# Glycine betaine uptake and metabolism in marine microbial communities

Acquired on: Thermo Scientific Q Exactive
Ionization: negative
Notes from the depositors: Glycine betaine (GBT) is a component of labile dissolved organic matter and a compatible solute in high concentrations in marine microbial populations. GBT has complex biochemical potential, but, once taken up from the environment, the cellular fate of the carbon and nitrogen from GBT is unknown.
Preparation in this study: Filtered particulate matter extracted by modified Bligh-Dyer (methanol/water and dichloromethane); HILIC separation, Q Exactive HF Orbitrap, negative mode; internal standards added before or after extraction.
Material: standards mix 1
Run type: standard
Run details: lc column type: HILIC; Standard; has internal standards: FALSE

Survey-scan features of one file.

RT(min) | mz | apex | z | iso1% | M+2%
15.98 | 68.0130 | 3.9e5 | - | - | -
15.98 | 86.0236 | 3.2e5 | - | - | -
15.98 | 82.0287 | 2.7e5 | - | - | -
15.98 | 82.0399 | 2.7e5 | - | - | -
15.98 | 172.9762 | 2.7e5 | - | - | -
15.98 | 105.0447 | 2.7e5 | - | - | -
15.98 | 110.0349 | 1.9e5 | - | - | -
15.98 | 147.0668 | 1.4e5 | - | - | -
15.98 | 114.0186 | 1.4e5 | - | - | -
16.00 | 165.0187 | 3.2e5 | - | - | -
16.00 | 87.0188 | 1.1e5 | - | - | -
16.01 | 337.9065 | 5.3e5 | - | - | -
16.03 | 111.9363 | 1.3e5 | - | - | -
16.04 | 199.1699 | 1.6e5 | - | - | -
16.04 | 230.9672 | 1.1e5 | - | - | -
16.06 | 61.0271 | 2.9e5 | - | - | -
16.06 | 215.0740 | 1.6e5 | - | - | -
16.06 | 80.0106 | 1.4e5 | - | - | -
16.07 | 131.0353 | 4.6e5 | - | - | -
16.07 | 130.0401 | 3.9e5 | - | - | -
16.07 | 157.0512 | 3.5e5 | - | - | -
16.07 | 122.0350 | 3.5e5 | - | - | -
16.07 | 159.0669 | 3.3e5 | - | - | -
16.07 | 186.0780 | 3.0e5 | - | - | -
16.07 | 133.0510 | 2.8e5 | - | - | -
16.07 | 118.0400 | 2.7e5 | - | - | -
16.07 | 123.0554 | 2.7e5 | - | - | -
16.07 | 144.0559 | 1.4e5 | - | - | -
16.11 | 198.9554 | 1.0e5 | - | - | -
16.12 | 61.0171 | 7.1e5 | - | - | -
16.12 | 60.9670 | 5.3e5 | - | - | -
16.12 | 105.9349 | 2.7e5 | - | - | -
16.12 | 238.9486 | 1.4e5 | - | - | -
16.12 | 85.0283 | 1.3e5 | - | - | -
16.14 | 227.9877 | 1.5e5 | - | - | -
16.14 | 103.0025 | 1.4e5 | - | - | -
16.15 | 339.9047 | 2.1e5 | - | - | -
16.15 | 61.0088 | 1.6e5 | - | - | -
16.18 | 61.0270 | 3.1e5 | - | - | -
16.18 | 249.9704 | 1.6e5 | - | - | -
16.20 | 60.9669 | 3.6e5 | - | - | -
16.21 | 133.0511 | 1.9e5 | - | - | -
16.21 | 61.0101 | 1.8e5 | - | - | -
16.23 | 131.0816 | 2.6e5 | - | - | -
16.24 | 65.0134 | 5.8e5 | - | - | -
16.24 | 66.0086 | 4.0e5 | - | - | -
16.24 | 60.9571 | 2.8e5 | - | - | -
16.24 | 95.0240 | 1.9e5 | - | - | -
16.24 | 60.9730 | 1.6e5 | - | - | -
16.24 | 99.9247 | 1.4e5 | - | - | -
16.24 | 97.0396 | 1.3e5 | - | - | -
16.24 | 111.0189 | 1.1e5 | - | - | -
16.26 | 114.9352 | 3.3e5 | - | - | -
16.26 | 61.9987 | 2.0e5 | - | - | -
16.26 | 107.0240 | 1.8e5 | - | - | -
16.26 | 177.0776 | 1.5e5 | - | - | -
16.26 | 226.0542 | 1.4e5 | - | - | -
16.27 | 61.0029 | 5.1e5 | - | - | -
16.27 | 60.9789 | 3.4e5 | - | - | -
16.27 | 103.0390 | 1.7e5 | - | - | -
16.27 | 272.9244 | 1.4e5 | - | - | -
16.27 | 89.0233 | 1.3e5 | - | - | -
16.31 | 112.9362 | 2.0e5 | - | - | -
16.32 | 213.0729 | 1.6e5 | - | - | -
16.35 | 171.1384 | 1.6e5 | - | - | -
16.35 | 215.0739 | 1.3e5 | - | - | -
16.37 | 61.0269 | 3.4e5 | - | - | -
16.38 | 199.1699 | 1.4e5 | - | - | -
16.41 | 63.9995 | 1.6e5 | - | - | -
16.41 | 156.9423 | 1.1e5 | - | - | -
16.44 | 114.9352 | 3.0e5 | - | - | -
16.44 | 103.9978 | 1.0e5 | - | - | -
16.47 | 163.0618 | 6.2e5 | - | - | -
16.47 | 136.0507 | 6.0e5 | - | - | -
16.47 | 122.0350 | 5.7e5 | - | - | -
16.47 | 131.0354 | 4.7e5 | - | - | -
16.47 | 90.0086 | 3.5e5 | - | - | -
16.47 | 110.0349 | 3.3e5 | - | - | -
16.47 | 162.0666 | 2.6e5 | - | - | -
16.47 | 99.0189 | 1.7e5 | - | - | -
16.47 | 172.0623 | 1.6e5 | - | - | -
16.47 | 61.0098 | 1.6e5 | - | - | -
16.47 | 137.0349 | 1.2e5 | - | - | -
16.47 | 114.0186 | 1.1e5 | - | - | -
16.54 | 161.0924 | 1.9e5 | - | - | -
16.57 | 144.0559 | 1.3e5 | - | - | -
16.57 | 72.0079 | 1.3e5 | - | - | -
16.58 | 68.0130 | 7.7e5 | - | - | -
16.58 | 148.0508 | 6.9e5 | - | - | -
16.58 | 122.0349 | 5.6e5 | - | - | -
16.58 | 82.0399 | 5.3e5 | - | - | -
16.58 | 107.0240 | 4.4e5 | - | - | -
16.58 | 61.0164 | 3.3e5 | - | - | -
16.58 | 175.0619 | 3.0e5 | - | - | -
16.58 | 187.0618 | 1.6e5 | - | - | -
16.58 | 111.0190 | 1.5e5 | - | - | -
16.58 | 202.0730 | 1.2e5 | - | - | -
16.61 | 116.9275 | 6.1e5 | - | - | -
16.61 | 215.0740 | 1.3e5 | - | - | -
16.63 | 60.9672 | 6.6e5 | - | - | -
